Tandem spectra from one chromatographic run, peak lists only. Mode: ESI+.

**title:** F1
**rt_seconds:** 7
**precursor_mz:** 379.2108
m/z,RelativeIntensity
98.973,59
149.026,187
154.927,76
172.944,173
196.941,145
214.954,1000
232.968,174
256.960,295
256.998,98
258.944,99
258.959,318
275.008,102
275.028,87
316.980,62
318.968,110
326.235,539
344.249,220
362.252,676

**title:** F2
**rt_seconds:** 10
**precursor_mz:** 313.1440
m/z,RelativeIntensity
91.055,741
118.084,140
119.091,60
121.026,67
149.024,1000
205.084,219
234.903,75
296.194,42
296.223,63
313.140,206

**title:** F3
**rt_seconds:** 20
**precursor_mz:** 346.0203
m/z,RelativeIntensity
99.086,101
115.116,291
143.005,97
154.021,86
171.000,95
172.978,119
194.012,128
196.030,163
198.009,88
214.038,268
240.017,144
241.996,182
256.009,104
258.025,166
284.003,567
285.985,140
302.013,1000
327.991,117

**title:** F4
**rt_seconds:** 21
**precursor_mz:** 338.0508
m/z,RelativeIntensity
71.039,173
73.035,49
88.064,157
90.063,52
105.093,45
177.044,906
179.041,1000
232.043,75
285.048,153

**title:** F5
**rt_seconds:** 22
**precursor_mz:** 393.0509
m/z,RelativeIntensity
143.081,118
160.066,86
177.046,287
179.039,348
181.038,111
247.093,129
252.010,65
267.029,111
285.053,86
286.954,52
287.049,64
296.987,104
308.999,72
309.007,60
311.002,78
340.047,138
355.013,512
357.010,1000

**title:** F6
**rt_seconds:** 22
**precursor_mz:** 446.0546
m/z,RelativeIntensity
71.039,120
89.061,84
90.063,152
126.041,80
177.042,416
179.039,1000
181.033,208
230.046,108
232.038,82
285.049,568
287.041,432
338.057,591
340.052,588
343.997,99
409.921,72
409.961,181
429.221,111
429.242,111

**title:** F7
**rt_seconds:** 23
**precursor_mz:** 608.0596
m/z,RelativeIntensity
112.897,1000
114.895,288
166.951,224
268.827,521
270.823,309
279.914,145
280.100,194
284.968,390
292.885,569
293.873,198
301.961,151
314.984,154
344.760,310
442.914,243
509.791,359
509.918,196
509.934,196
525.892,265

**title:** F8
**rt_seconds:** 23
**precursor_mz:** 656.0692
m/z,RelativeIntensity
112.895,1000
114.893,486
136.941,390
218.941,402
268.832,182
270.833,447
276.902,287
278.897,185
292.876,519
293.874,254
294.875,968
308.860,418
448.776,209
459.879,635
474.826,215
557.800,350
557.846,495
557.867,287

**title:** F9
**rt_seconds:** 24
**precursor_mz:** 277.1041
m/z,RelativeIntensity
112.896,1000
136.941,42
277.105,245

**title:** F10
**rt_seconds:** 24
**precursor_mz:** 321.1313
m/z,RelativeIntensity
96.925,12
98.919,27
112.894,56
114.894,49
120.964,10
136.943,32
138.939,242
140.938,75
220.939,102
222.936,57
222.945,37
222.992,68
238.889,39
238.913,76
238.930,14
238.987,18
261.023,15
321.131,1000

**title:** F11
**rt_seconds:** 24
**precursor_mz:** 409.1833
m/z,RelativeIntensity
112.896,83
114.894,126
136.940,47
138.940,16
210.871,16
212.870,65
212.978,18
234.919,29
236.915,19
268.831,11
308.853,24
310.847,249
409.184,1000

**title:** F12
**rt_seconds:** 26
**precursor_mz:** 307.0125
m/z,RelativeIntensity
112.895,11
160.039,124
167.089,6
208.968,50
208.978,7
209.013,60
209.026,14
307.014,1000

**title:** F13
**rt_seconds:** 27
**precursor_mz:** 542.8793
m/z,RelativeIntensity
112.898,189
136.942,476
166.950,737
218.942,281
234.919,319
236.909,182
264.928,458
292.883,284
294.884,244
316.918,573
318.930,487
332.904,346
346.918,221
346.927,445
346.936,287
362.906,520
444.904,1000
460.894,204

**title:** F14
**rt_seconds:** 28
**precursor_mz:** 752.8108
m/z,RelativeIntensity
136.942,188
176.873,236
294.876,385
294.933,454
332.895,231
376.923,328
376.940,197
392.907,1000
474.858,423
474.902,258
556.898,160
572.821,283
572.866,222
572.906,445
654.829,454
654.861,238
654.898,303
752.804,589

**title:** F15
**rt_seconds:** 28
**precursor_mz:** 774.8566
m/z,RelativeIntensity
136.940,155
218.944,334
234.918,370
300.948,302
316.921,598
332.893,297
398.924,291
414.902,310
480.768,89
480.928,440
496.905,585
512.881,181
578.908,378
578.929,193
594.878,903
610.852,164
676.885,474
774.856,1000

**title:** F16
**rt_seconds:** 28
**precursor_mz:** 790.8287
m/z,RelativeIntensity
136.939,201
218.946,243
234.921,421
300.951,137
316.921,693
332.894,542
398.928,429
414.900,624
496.906,817
512.871,734
592.927,73
594.877,1000
610.850,534
610.882,130
692.766,178
692.844,233
692.875,89
730.720,81

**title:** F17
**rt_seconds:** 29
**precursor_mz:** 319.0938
m/z,RelativeIntensity
94.930,111
136.940,520
138.938,847
218.942,217
220.941,346
221.032,71
234.916,35
236.914,175
274.910,163
319.095,1000

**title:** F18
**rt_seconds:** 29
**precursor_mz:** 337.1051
m/z,RelativeIntensity
94.929,83
96.929,43
136.943,145
138.938,248
140.934,98
176.874,142
178.872,177
236.911,70
236.924,79
238.912,192
238.932,27
239.159,46
254.974,89
255.069,180
255.130,33
292.886,143
320.283,62
337.106,1000

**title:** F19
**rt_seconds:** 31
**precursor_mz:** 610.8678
m/z,RelativeIntensity
105.076,82
136.937,677
218.941,103
234.918,359
316.907,190
316.924,142
332.889,248
387.176,189
392.934,95
414.892,489
415.008,130
425.133,1000
426.137,231
431.094,100
512.862,181
512.884,350
550.879,150
551.065,75

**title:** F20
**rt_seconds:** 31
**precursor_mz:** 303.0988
m/z,RelativeIntensity
94.933,155
122.964,20
136.941,156
138.938,258
138.973,10
160.898,56
176.940,47
220.941,139
258.940,219
303.100,1000

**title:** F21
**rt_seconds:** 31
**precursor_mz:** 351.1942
m/z,RelativeIntensity
59.063,82
136.938,89
205.157,44
217.026,90
252.929,109
269.062,50
283.049,77
307.018,53
334.224,139
351.195,1000

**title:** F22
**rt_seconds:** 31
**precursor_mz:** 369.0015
m/z,RelativeIntensity
105.072,175
114.896,61
157.095,95
176.869,76
270.950,426
271.045,62
309.121,67
369.001,1000

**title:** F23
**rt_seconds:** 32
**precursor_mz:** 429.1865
m/z,RelativeIntensity
166.941,55
270.952,66
325.013,53
331.083,78
368.934,46
369.003,1000
376.283,41
392.970,95
412.158,43
429.188,101

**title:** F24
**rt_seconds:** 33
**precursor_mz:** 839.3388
m/z,RelativeIntensity
425.136,452
453.167,1000
839.338,114

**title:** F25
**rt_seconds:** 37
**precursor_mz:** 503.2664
m/z,RelativeIntensity
59.064,968
70.067,164
88.077,921
89.079,385
89.110,244
119.085,677
120.089,129
135.079,146
194.117,98
281.144,79
282.136,119
413.880,48
415.205,1000
416.215,977
485.330,104
486.355,52

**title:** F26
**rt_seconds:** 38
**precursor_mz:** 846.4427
m/z,RelativeIntensity
119.086,133
135.081,53
281.139,116
415.210,1000
432.237,404
846.441,137

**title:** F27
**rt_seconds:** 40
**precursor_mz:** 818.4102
m/z,RelativeIntensity
119.086,99
281.138,56
387.180,168
404.204,73
415.211,1000
432.237,487
818.410,134

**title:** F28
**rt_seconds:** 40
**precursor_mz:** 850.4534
m/z,RelativeIntensity
119.086,182
120.090,132
135.080,66
281.138,79
282.141,86
415.209,397
416.215,817
417.216,1000
418.220,710
419.222,338
432.238,135
433.241,335
434.245,486
435.247,351
436.250,160
437.190,51
438.195,43
850.456,678

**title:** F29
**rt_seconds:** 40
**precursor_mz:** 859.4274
m/z,RelativeIntensity
194.118,248
224.107,74
252.107,58
415.222,42
432.242,42
437.195,241
445.213,1000
453.163,220
473.262,411

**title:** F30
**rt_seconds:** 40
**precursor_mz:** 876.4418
m/z,RelativeIntensity
119.086,82
194.117,213
281.139,44
415.211,754
432.237,275
445.212,1000
460.269,68
461.273,102
462.277,51
859.416,58
876.441,136

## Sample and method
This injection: method: positive mode; run type: pooled QC
Study: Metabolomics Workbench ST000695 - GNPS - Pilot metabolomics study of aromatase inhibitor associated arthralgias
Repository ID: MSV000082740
